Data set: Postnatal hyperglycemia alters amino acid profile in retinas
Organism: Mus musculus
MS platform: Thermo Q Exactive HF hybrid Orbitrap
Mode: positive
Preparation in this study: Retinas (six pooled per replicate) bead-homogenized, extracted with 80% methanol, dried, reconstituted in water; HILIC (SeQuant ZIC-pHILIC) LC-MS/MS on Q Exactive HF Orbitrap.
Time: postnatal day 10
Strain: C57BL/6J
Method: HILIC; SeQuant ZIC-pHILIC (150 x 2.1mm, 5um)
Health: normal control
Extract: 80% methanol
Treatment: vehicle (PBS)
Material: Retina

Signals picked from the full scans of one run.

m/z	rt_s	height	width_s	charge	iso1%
595.7224	721	4.7e4	12	-	-
410.0583	721	4.4e4	9	-	-
305.0288	721	4.1e4	7	-	-
101.0350	721	4.0e4	9	-	-
191.1639	721	3.3e4	26	-	-
76.0522	723	3.0e5	10	-	-
76.0283	723	2.6e5	10	-	-
158.1537	723	2.2e5	11	-	-
231.0260	723	1.1e5	11	-	-
325.1191	723	6.4e4	20	-	-
157.0737	723	6.1e4	50	-	-
147.1090	723	5.6e4	24	-	-
278.0629	723	5.4e4	12	-	-
101.0714	723	5.1e4	23	-	-
446.0820	723	4.7e4	8	-	-
227.0532	723	4.6e4	7	-	-
147.0448	723	4.0e4	18	-	-
438.2013	723	3.8e4	7	-	-
329.1486	723	3.5e4	7	-	-
453.1008	723	3.2e4	6	-	-
170.0922	723	3.2e4	48	-	-
219.0972	723	3.2e4	12	-	-
184.0264	724	3.6e5	4	1	12
106.0699	724	2.2e5	13	-	-
198.0524	724	1.6e5	11	-	-
116.0110	724	4.2e4	11	-	-
118.0794	725	1.2e5	49	-	-
106.0301	725	1.2e5	23	-	-
124.0871	725	1.2e5	170	-	-
336.0685	725	9.7e4	11	-	-
431.1189	725	8.9e4	8	-	-
328.1246	725	7.7e4	13	-	-
164.0846	725	5.9e4	49	-	-
97.0289	725	4.6e4	21	-	-
249.1076	725	3.7e4	17	-	-
158.1539	727	2.2e5	18	-	-
263.0733	727	1.7e5	16	-	-
302.0631	727	1.5e5	22	-	-
132.0498	727	6.3e4	20	-	-
118.0378	727	6.0e4	14	-	-
222.7985	727	4.7e4	11	-	-
741.1263	727	4.4e4	11	-	-
491.1741	727	4.3e4	10	-	-
427.1507	727	3.8e4	13	-	-
210.0969	727	3.8e4	19	-	-
157.0800	728	3.9e5	22	-	-
276.0369	728	2.1e5	13	-	-
246.0791	728	1.0e5	24	-	-
258.1181	728	8.7e4	17	-	-
345.1400	728	8.3e4	11	-	-
284.0524	728	7.0e4	22	-	-
107.0473	728	5.9e4	14	-	-
191.9838	728	5.8e4	18	-	-
683.1211	728	4.1e4	13	-	-
231.0643	728	3.9e4	13	-	-
86.0647	728	3.6e4	9	-	-
160.0967	728	3.4e4	126	-	-
325.0427	729	3.1e5	12	-	-
318.1768	729	2.7e5	14	1	19
214.0906	729	2.6e5	32	-	-
276.2023	729	2.4e5	10	-	-
459.1848	729	1.8e5	13	1	16
309.1287	729	1.3e5	13	-	-
713.1320	729	9.3e4	12	-	-
100.1126	729	8.1e4	132	-	-
428.1788	729	7.1e4	10	-	-
314.0744	729	6.4e4	17	-	-
325.1060	729	5.3e4	13	-	-
342.0693	729	5.3e4	14	-	-
249.0631	729	4.3e4	17	-	-
164.0912	729	3.2e4	25	-	-
176.1461	731	1.5e5	8	-	-
187.0185	731	9.1e4	14	-	-
150.0137	731	6.1e4	21	-	-
150.0340	731	4.8e4	13	-	-
193.0319	731	4.4e4	11	-	-
163.0535	731	3.5e4	41	-	-
196.0394	733	3.8e5	18	-	-
277.1158	733	2.2e5	14	-	-
378.0709	733	1.9e5	14	1	10
136.0618	733	1.6e5	54	-	-
275.0524	733	1.3e5	16	-	-
259.0921	733	1.2e5	14	1	18
432.2198	733	1.0e5	15	-	-
138.0550	733	9.3e4	14	-	-
551.2310	733	8.6e4	11	-	-
70.0658	733	8.0e4	16	-	-
213.0868	733	7.7e4	11	-	-
431.0726	733	7.6e4	13	-	-
168.0655	733	7.2e4	16	-	-
212.1502	733	6.7e4	23	-	-
133.0972	733	6.3e4	15	-	-
264.0394	733	5.7e4	13	-	-
487.2066	733	5.0e4	13	-	-
184.0300	733	5.0e4	14	-	-
276.3681	733	4.9e4	5	-	-
360.0604	733	4.8e4	14	-	-
290.0201	733	4.6e4	13	-	-
216.6136	733	4.6e4	7	-	-
164.0552	733	4.5e4	19	-	-
